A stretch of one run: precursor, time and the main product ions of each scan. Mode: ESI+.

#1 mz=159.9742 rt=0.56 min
84.961	999
84.969	253
90.947	193
102.967	199
103.046	199
106.942	199
117.957	349
125.079	253
131.974	849
132.997	343
135.050	325
136.956	584
146.972	235
148.963	445
148.976	307
150.971	319
151.044	355
156.031	247

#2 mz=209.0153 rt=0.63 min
107.969	306
121.967	189
122.927	999
122.945	126
123.014	144
123.962	558
124.110	54
124.921	441
135.981	279
163.995	180
164.033	198

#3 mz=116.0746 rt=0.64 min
75.585	204
75.743	122
82.175	122
97.076	999

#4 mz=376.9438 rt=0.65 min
122.924	336
124.922	94
206.886	207
208.886	59
208.972	14
209.009	999
210.012	52
211.008	67
223.025	18
290.847	50
292.849	35
292.969	18

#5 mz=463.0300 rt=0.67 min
147.116	243
151.953	283
175.116	276
181.960	301
208.972	643
209.008	251
209.030	196
211.005	174
212.852	999
213.082	196
214.849	349
231.993	174
236.082	182
251.030	254
266.160	621
294.970	214
333.110	298
461.050	316

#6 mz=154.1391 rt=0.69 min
78.035	23
81.045	31
82.052	82
83.062	113
91.058	24
93.045	104
94.049	21
95.060	999
96.062	39
98.984	29
98.991	25
108.068	26
109.069	45
110.071	404
111.058	18
122.072	134
137.095	135
152.118	26

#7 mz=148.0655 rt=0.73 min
84.045	999
85.028	34
85.047	79
102.055	139
103.057	13
130.050	136

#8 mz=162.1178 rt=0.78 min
84.045	58
85.028	452
86.029	21
86.058	33
86.081	25
98.060	170
101.039	22
102.091	542
103.039	999
103.096	54
103.105	22
104.042	36
114.057	23
121.053	96
144.094	24
144.106	33
160.098	52
160.108	39

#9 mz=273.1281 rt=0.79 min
84.044	79
90.056	43
98.035	289
99.035	48
116.070	427
129.077	43
130.049	99
147.079	57
158.056	999
158.079	118
159.057	93
195.078	43
210.089	126
213.099	96
228.097	117
241.081	90
257.127	145
258.127	43

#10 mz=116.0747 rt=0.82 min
97.075	559
98.065	999
98.118	839

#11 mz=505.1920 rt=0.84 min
98.061	143
116.071	165
138.053	13
144.066	219
145.047	19
161.054	15
161.092	16
162.076	999
163.061	44
163.077	59
163.091	43
164.080	12
181.071	16
183.087	26
191.109	13
202.099	13
204.086	15
325.110	27

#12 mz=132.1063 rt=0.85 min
81.043	41
84.058	44
84.079	43
84.086	34
102.087	49
103.066	47
107.068	46
112.075	47
112.099	17
113.026	37
113.035	35
114.051	47
114.093	43
122.975	44
123.075	37
125.034	40
125.955	28
132.104	999
